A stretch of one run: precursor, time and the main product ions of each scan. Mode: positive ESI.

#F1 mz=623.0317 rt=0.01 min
M/Z|Abund
331.9429|13.6
393.9630|24.6
413.9704|17.7
415.9659|15.1
455.9824|21.8
475.9887|23.5
477.9846|39.9
540.0034|100.0
558.0150|32.7
623.0318|82.6

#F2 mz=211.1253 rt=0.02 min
M/Z|Abund
70.0301|66.7
72.0087|12.7
86.0638|14.6
98.0289|34.5
114.0623|32.5
122.9962|16.6
138.1012|71.1
154.0490|100.0
183.1270|32.1
211.1250|94.1

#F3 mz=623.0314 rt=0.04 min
M/Z|Abund
331.9431|14.2
393.9623|26.0
413.9693|15.4
415.9652|13.8
455.9821|21.0
475.9891|24.9
477.9849|39.1
540.0039|100.0
558.0142|33.5
623.0314|80.8

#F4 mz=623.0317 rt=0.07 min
M/Z|Abund
331.9427|12.6
393.9630|24.5
413.9695|16.5
415.9653|15.2
455.9820|19.9
475.9897|25.3
477.9851|40.2
540.0038|100.0
558.0147|30.8
623.0308|88.9

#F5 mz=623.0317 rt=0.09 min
M/Z|Abund
331.9426|15.1
393.9628|25.1
413.9700|16.7
415.9646|14.9
455.9820|22.4
475.9891|25.4
477.9846|40.1
540.0029|100.0
558.0144|35.0
623.0318|83.3

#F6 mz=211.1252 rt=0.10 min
M/Z|Abund
70.0300|77.6
86.0639|30.6
98.0293|54.2
114.0621|34.4
122.9964|23.2
134.9973|18.7
138.1020|94.1
154.0488|100.0
183.1285|27.5
211.1251|67.0

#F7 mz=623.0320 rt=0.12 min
M/Z|Abund
331.9431|13.6
393.9631|22.6
413.9706|15.1
415.9661|13.9
455.9827|21.2
475.9900|23.6
477.9851|38.7
540.0036|100.0
558.0151|32.3
623.0319|81.0

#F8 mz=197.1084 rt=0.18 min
M/Z|Abund
70.0297|45.3
72.0450|22.0
98.0298|40.6
98.9444|46.6
124.0848|59.3
132.9316|34.7
153.0417|46.9
154.0496|100.0
169.1109|30.1
197.1087|41.0

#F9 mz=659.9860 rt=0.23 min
M/Z|Abund
133.9931|25.6
164.0063|23.3
164.9054|25.7
177.0023|32.2
191.0561|100.0
213.9867|27.4
365.0962|77.3
657.2939|45.7
658.2889|51.0
658.3276|41.7

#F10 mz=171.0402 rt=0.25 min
M/Z|Abund
79.0203|2.9
94.0335|2.8
106.0351|6.5
123.0396|2.6
124.0480|8.8
134.0336|100.0
135.0370|13.0
152.0460|16.9
153.0493|2.1

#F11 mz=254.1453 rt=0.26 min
M/Z|Abund
70.0298|4.0
98.0290|13.4
122.0684|3.8
125.0435|24.2
167.0949|40.6
168.0981|3.1
194.1082|10.6
195.0924|100.0
196.0958|7.5
254.1450|7.7

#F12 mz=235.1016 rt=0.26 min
M/Z|Abund
82.0190|8.9
83.0270|6.1
93.0129|6.4
110.0418|100.0
154.0493|5.3
162.0791|15.2
166.0379|4.6
207.1047|6.6
217.0894|8.0
235.1018|45.8

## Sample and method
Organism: Staphylococcus sp.
MS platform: impact HD
Extract: SPE HLB, 100% MeOH elution
Medium: TSB
Setting: human skin isolate
Material: culture extract of skin isolate
Project: Human Skin Microbiome Isolates
Accession: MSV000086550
